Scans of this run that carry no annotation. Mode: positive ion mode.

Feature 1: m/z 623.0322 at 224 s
MZ	Relative intensity
393.9637	15.9
413.9711	12.1
415.9673	12.4
455.9828	14.3
475.9894	16.8
477.9843	29.3
540.0034	77.3
541.0076	9.3
558.0155	25.1
623.0315	100.0

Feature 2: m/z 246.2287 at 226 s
MZ	Relative intensity
81.0419	4.6
88.0491	16.3
102.0646	4.5
106.0614	9.9
154.0557	4.0
184.1851	4.1
202.2011	3.0
228.2186	18.7
229.2200	3.9
246.2286	100.0

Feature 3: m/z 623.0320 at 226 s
MZ	Relative intensity
393.9641	14.4
413.9694	8.5
415.9661	7.4
455.9826	10.9
475.9888	13.8
477.9847	24.1
540.0035	72.7
541.0046	10.0
558.0168	22.7
623.0318	100.0

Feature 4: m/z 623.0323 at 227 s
MZ	Relative intensity
393.9653	16.1
413.9715	10.3
415.9660	11.1
455.9828	14.9
475.9907	15.7
477.9859	30.5
540.0041	79.4
541.0076	10.0
558.0148	25.1
623.0319	100.0

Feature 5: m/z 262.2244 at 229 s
MZ	Relative intensity
88.0488	11.6
118.0645	5.9
122.0569	8.5
170.9463	4.7
214.2012	100.0
215.2034	11.3
262.2241	26.3

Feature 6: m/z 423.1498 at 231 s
MZ	Relative intensity
116.0474	22.3
133.0762	8.3
179.0657	7.4
207.0640	53.5
208.0671	10.5
235.0601	42.8
236.0642	8.7
263.0574	100.0
264.0613	10.9
291.0536	6.4

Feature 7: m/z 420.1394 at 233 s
MZ	Relative intensity
84.0538	5.7
130.0641	34.3
137.0041	6.3
179.0688	12.1
207.0630	78.9
208.0661	21.6
235.0601	70.0
236.0611	17.1
263.0570	100.0
264.0609	16.9

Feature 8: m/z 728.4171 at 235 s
MZ	Relative intensity
99.0587	3.5
194.0630	10.5
418.1956	4.4
504.2956	12.8
505.3018	4.2
506.3045	4.4
575.3634	3.4
593.3976	4.2
644.0276	3.6
728.4146	100.0

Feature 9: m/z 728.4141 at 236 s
MZ	Relative intensity
137.0014	5.6
194.0641	16.7
293.1996	4.5
447.2278	3.3
504.2924	9.0
505.2889	3.2
515.3560	2.6
592.4017	2.7
644.0192	2.5
728.4168	100.0

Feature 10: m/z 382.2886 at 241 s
MZ	Relative intensity
226.1655	4.5
254.1617	100.0
255.1651	20.0
295.2145	3.3
382.2873	29.4

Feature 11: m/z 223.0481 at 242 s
MZ	Relative intensity
151.0038	6.8
176.9653	8.5
190.9832	52.4
191.9838	12.3
192.9824	8.7
207.0154	87.4
208.0192	15.7
208.9957	100.0
209.9957	17.6
210.9950	9.6

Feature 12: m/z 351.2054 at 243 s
MZ	Relative intensity
105.0472	29.8
189.0328	29.1
225.0249	25.0
256.0233	24.6
269.0901	44.5
284.1453	24.3
349.1909	40.1
351.2036	100.0

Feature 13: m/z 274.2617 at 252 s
MZ	Relative intensity
70.0364	2.2
88.0494	7.9
102.0663	4.1
106.0615	8.1
212.2205	1.1
230.2317	2.3
231.2367	0.8
256.2499	19.5
257.2538	3.0
274.2616	100.0

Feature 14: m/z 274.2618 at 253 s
MZ	Relative intensity
70.0347	2.0
88.0493	8.8
91.0299	1.4
102.0672	2.1
106.0605	7.2
194.9239	1.4
230.2310	2.4
256.2492	16.9
257.2478	1.6
274.2614	100.0

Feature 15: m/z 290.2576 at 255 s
MZ	Relative intensity
88.0485	19.4
95.0603	3.2
118.0625	7.6
242.2337	100.0
243.2377	15.1
254.2364	4.2
272.2480	5.2
290.2563	46.5

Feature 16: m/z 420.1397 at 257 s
MZ	Relative intensity
84.0526	21.8
130.0644	67.1
179.0705	9.6
207.0648	100.0
208.0673	12.6
217.0489	7.1
235.0610	50.1
236.0683	8.5
263.0590	68.0
264.0607	14.9

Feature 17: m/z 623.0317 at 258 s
MZ	Relative intensity
393.9647	17.0
413.9714	11.6
415.9662	10.4
455.9832	13.9
475.9905	16.8
477.9854	30.1
540.0045	79.5
541.0065	9.1
558.0165	22.3
623.0316	100.0

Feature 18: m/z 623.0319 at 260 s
MZ	Relative intensity
393.9643	15.2
413.9720	10.5
415.9683	11.6
455.9830	17.8
475.9900	17.8
477.9856	30.0
540.0042	74.4
541.0079	9.7
558.0160	24.0
623.0322	100.0

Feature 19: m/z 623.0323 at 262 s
MZ	Relative intensity
393.9633	16.2
413.9689	10.5
415.9666	12.9
455.9822	17.0
475.9899	17.0
477.9850	34.0
540.0042	79.3
541.0082	10.1
558.0151	23.9
623.0323	100.0

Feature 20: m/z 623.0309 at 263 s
MZ	Relative intensity
331.9459	7.5
393.9643	14.6
413.9713	12.1
455.9808	12.0
475.9896	17.8
477.9865	27.1
540.0040	72.4
541.0035	9.6
558.0150	21.8
623.0319	100.0

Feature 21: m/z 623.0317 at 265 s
MZ	Relative intensity
393.9647	13.3
413.9702	9.5
415.9668	10.0
455.9837	11.1
475.9897	13.2
477.9857	26.3
540.0047	72.2
541.0092	9.6
558.0170	22.1
623.0317	100.0

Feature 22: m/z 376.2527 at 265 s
MZ	Relative intensity
208.1290	3.2
209.1125	15.1
218.1126	5.9
275.1637	9.3
292.1909	24.3
293.1757	14.7
294.1792	3.1
302.1758	30.1
303.1784	6.3
376.2523	100.0

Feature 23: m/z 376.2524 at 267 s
MZ	Relative intensity
208.1278	7.4
209.1132	25.1
218.1155	7.2
275.1616	13.6
292.1900	27.0
293.1758	19.4
302.1769	32.1
303.1779	9.5
358.2404	6.5
376.2509	100.0

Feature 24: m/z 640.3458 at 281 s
MZ	Relative intensity
188.0719	9.2
220.0197	10.6
221.0246	7.2
304.2339	3.8
326.2011	3.6
329.1459	3.9
337.2656	100.0
338.2662	31.2
365.1514	5.4

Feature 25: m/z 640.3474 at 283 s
MZ	Relative intensity
122.0376	12.1
152.0498	16.1
188.0744	36.8
220.0221	11.3
294.0619	11.0
337.2648	100.0
338.2677	19.8
538.2914	15.2
556.3015	36.3
557.3052	10.4

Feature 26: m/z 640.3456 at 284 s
MZ	Relative intensity
122.0361	11.4
140.0488	11.6
188.0734	30.0
220.0223	9.5
294.0633	12.5
337.2654	100.0
338.2687	19.1
538.2903	14.9
556.3031	32.6
557.3034	13.1

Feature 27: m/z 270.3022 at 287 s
MZ	Relative intensity
102.1051	3.2
109.0406	1.4
184.1879	1.7
186.2029	32.6
187.2096	4.1
270.3026	100.0

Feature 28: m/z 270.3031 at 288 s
MZ	Relative intensity
186.2024	41.4
187.2059	4.0
270.3022	100.0

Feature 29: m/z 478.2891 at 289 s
MZ	Relative intensity
95.0604	7.5
109.0760	4.3
154.9901	5.5
173.0026	5.0
263.2233	5.7
306.2685	21.0
307.2698	7.0
337.2650	100.0
338.2674	27.0
339.2717	3.8

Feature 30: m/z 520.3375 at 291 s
MZ	Relative intensity
86.0699	5.3
104.0820	23.9
124.9768	5.7
184.0553	100.0
185.0589	7.2
337.2648	3.0
502.3256	4.3
520.3376	15.7

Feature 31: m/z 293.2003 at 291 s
MZ	Relative intensity
81.0427	5.5
93.0442	6.7
95.0227	9.5
95.0620	6.6
107.0616	7.3
145.0831	4.8
151.0905	37.3
152.0963	5.1
165.1093	15.0
293.2007	100.0

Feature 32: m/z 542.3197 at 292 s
MZ	Relative intensity
86.0714	4.4
104.0812	18.3
146.9580	14.4
210.1427	4.2
337.2611	14.1
338.2668	6.5
465.2341	4.9
483.2423	100.0
484.2517	23.8
542.3178	18.4

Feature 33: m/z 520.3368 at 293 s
MZ	Relative intensity
104.0821	19.1
184.0555	100.0
185.0581	9.7
337.2680	8.8
502.3309	4.8
520.3344	14.5

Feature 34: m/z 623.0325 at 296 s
MZ	Relative intensity
393.9653	14.7
413.9706	9.0
415.9651	10.6
455.9812	12.9
475.9908	14.1
477.9857	30.2
540.0041	79.3
541.0061	11.0
558.0129	21.8
623.0311	100.0

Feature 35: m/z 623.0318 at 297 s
MZ	Relative intensity
331.9457	8.2
393.9635	15.1
413.9694	10.3
415.9650	10.1
455.9817	15.1
475.9896	13.0
477.9857	31.7
540.0038	71.0
558.0173	25.1
623.0330	100.0

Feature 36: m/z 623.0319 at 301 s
MZ	Relative intensity
331.9432	11.5
393.9649	14.9
413.9711	10.0
415.9677	13.3
455.9819	13.8
475.9893	16.9
477.9852	31.2
540.0038	80.8
558.0172	21.8
623.0323	100.0

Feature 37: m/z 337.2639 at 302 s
MZ	Relative intensity
65.0093	4.2
95.0581	7.0
109.0753	6.6
122.9857	5.2
133.0806	4.5
137.1144	4.3
146.9769	4.3
317.1695	50.1
318.1706	13.9
335.1805	100.0

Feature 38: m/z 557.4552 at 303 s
MZ	Relative intensity
119.0639	7.3
131.0615	7.3
133.0792	7.2
161.1131	10.1
175.1294	10.6
521.4349	9.5
522.4302	6.0
539.4431	8.6
540.4464	8.3
557.4551	100.0

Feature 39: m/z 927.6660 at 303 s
MZ	Relative intensity
317.1710	23.4
335.1792	96.1
336.1826	21.2
341.1970	13.5
353.1912	100.0
354.1923	13.2
595.4022	31.2
596.4070	13.3
613.4117	18.0
631.4269	15.0

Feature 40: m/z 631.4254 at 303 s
MZ	Relative intensity
317.1684	30.8
318.1748	8.5
319.2147	3.7
335.1806	100.0
336.1833	22.0
337.1873	3.0
353.1927	67.0
354.1960	8.9
371.2047	5.2

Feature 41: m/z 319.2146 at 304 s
MZ	Relative intensity
117.0118	4.4
145.0067	5.8
178.0591	5.2
179.0676	22.1
207.0640	100.0
217.0507	4.9
235.0605	20.8
263.0558	14.9

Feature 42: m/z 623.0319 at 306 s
MZ	Relative intensity
393.9642	18.2
413.9722	10.8
415.9668	11.9
455.9807	14.6
475.9891	16.4
477.9859	27.4
540.0034	75.7
541.0071	9.9
558.0137	23.8
623.0311	100.0

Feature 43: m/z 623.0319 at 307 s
MZ	Relative intensity
393.9648	17.0
413.9713	10.3
415.9651	11.1
455.9819	15.1
475.9901	19.0
477.9855	35.6
540.0034	83.1
541.0057	10.3
558.0163	23.1
623.0322	100.0

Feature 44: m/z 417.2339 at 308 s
MZ	Relative intensity
98.9584	6.1
154.9905	6.6
245.2101	5.7
317.1942	7.0
333.1631	30.3
334.1636	7.4
351.1775	100.0
352.1807	10.5
369.1880	75.7
370.1932	8.4

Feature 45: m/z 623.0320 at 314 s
MZ	Relative intensity
393.9644	19.2
413.9719	11.7
415.9678	11.7
455.9824	13.9
475.9887	16.5
477.9849	32.0
540.0041	86.5
541.0110	11.1
558.0152	27.5
623.0310	100.0

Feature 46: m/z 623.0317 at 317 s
MZ	Relative intensity
331.9435	10.0
393.9635	17.0
415.9630	10.7
455.9832	10.9
475.9918	14.6
477.9846	28.4
540.0040	80.7
541.0071	11.2
558.0150	24.8
623.0322	100.0

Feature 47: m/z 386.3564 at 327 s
MZ	Relative intensity
130.1000	10.1
144.1169	25.7
238.2353	13.8
250.2435	15.1
252.2492	9.4
268.2502	100.0
282.2649	22.7
286.2613	64.9
300.2775	18.8
386.3563	26.0

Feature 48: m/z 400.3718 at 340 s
MZ	Relative intensity
144.1174	39.5
252.2538	20.6
264.2539	18.9
270.2661	30.3
282.2670	100.0
283.2692	17.3
300.2773	67.4
301.2811	12.7
382.3640	16.7
400.3692	23.3

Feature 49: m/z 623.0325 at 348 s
MZ	Relative intensity
351.9540	8.6
393.9635	17.6
413.9684	10.1
415.9657	10.2
455.9832	13.4
475.9891	15.0
477.9854	29.4
540.0038	73.8
558.0164	27.2
623.0320	100.0

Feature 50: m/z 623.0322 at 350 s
MZ	Relative intensity
393.9645	20.5
413.9719	12.9
415.9667	10.8
455.9845	14.8
475.9885	15.1
477.9858	26.4
540.0038	84.0
541.0048	9.1
558.0153	26.2
623.0312	100.0

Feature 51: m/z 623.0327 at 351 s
MZ	Relative intensity
331.9467	8.8
393.9634	13.1
413.9703	10.0
415.9657	9.0
455.9829	9.7
475.9906	14.7
477.9852	29.1
540.0041	79.6
558.0156	26.0
623.0323	100.0

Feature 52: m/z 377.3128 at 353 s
MZ	Relative intensity
142.0566	6.8
149.1117	12.4
157.0813	100.0
158.0854	12.5
159.0971	53.3
160.1010	9.6
171.0981	6.0
197.1153	6.0
253.1798	5.3
377.3123	67.0

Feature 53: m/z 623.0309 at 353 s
MZ	Relative intensity
393.9651	15.5
413.9718	10.0
415.9669	10.6
455.9822	12.5
475.9904	14.4
477.9853	26.9
540.0033	71.3
541.0079	9.4
558.0149	25.4
623.0316	100.0

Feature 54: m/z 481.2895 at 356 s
MZ	Relative intensity
355.2158	41.9
356.2206	12.7
357.2227	1.7
481.2889	100.0

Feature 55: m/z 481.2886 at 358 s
MZ	Relative intensity
119.0635	2.2
355.2154	44.6
356.2195	15.6
481.2885	100.0

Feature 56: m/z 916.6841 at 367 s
MZ	Relative intensity
104.0824	65.0
164.9144	6.9
184.0545	23.6
297.1048	6.6
510.3868	50.0
511.3968	28.0
572.3474	9.0
898.6779	9.4
899.6786	7.0
916.6830	100.0

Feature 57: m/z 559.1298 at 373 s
MZ	Relative intensity
223.0533	3.7
285.9965	1.9
301.2018	6.6
540.3947	1.8
559.1298	100.0

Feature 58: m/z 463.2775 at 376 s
MZ	Relative intensity
355.2163	32.1
356.2212	6.8
357.2130	1.4
373.2291	1.8
463.2785	100.0

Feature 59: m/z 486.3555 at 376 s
MZ	Relative intensity
109.0432	14.0
149.1109	37.7
150.1169	9.0
173.0747	8.3
191.0886	16.5
192.0924	9.5
219.1929	27.5
245.1404	14.0
315.2220	100.0
316.2257	25.4

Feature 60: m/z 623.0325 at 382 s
MZ	Relative intensity
393.9629	14.9
413.9704	7.2
415.9676	9.1
455.9846	10.3
475.9903	13.0
477.9853	28.5
540.0035	73.5
541.0061	8.4
558.0139	21.4
623.0319	100.0

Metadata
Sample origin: Ramaria rubripermanens
Acquired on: impact HD
Extract: methanol
Material: mushroom fruiting body tissue
Setting: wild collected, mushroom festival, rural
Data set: Mount Pisgah Mushrooms 2019 Samples
Keywords: Mushrooms, Mount Pisgah
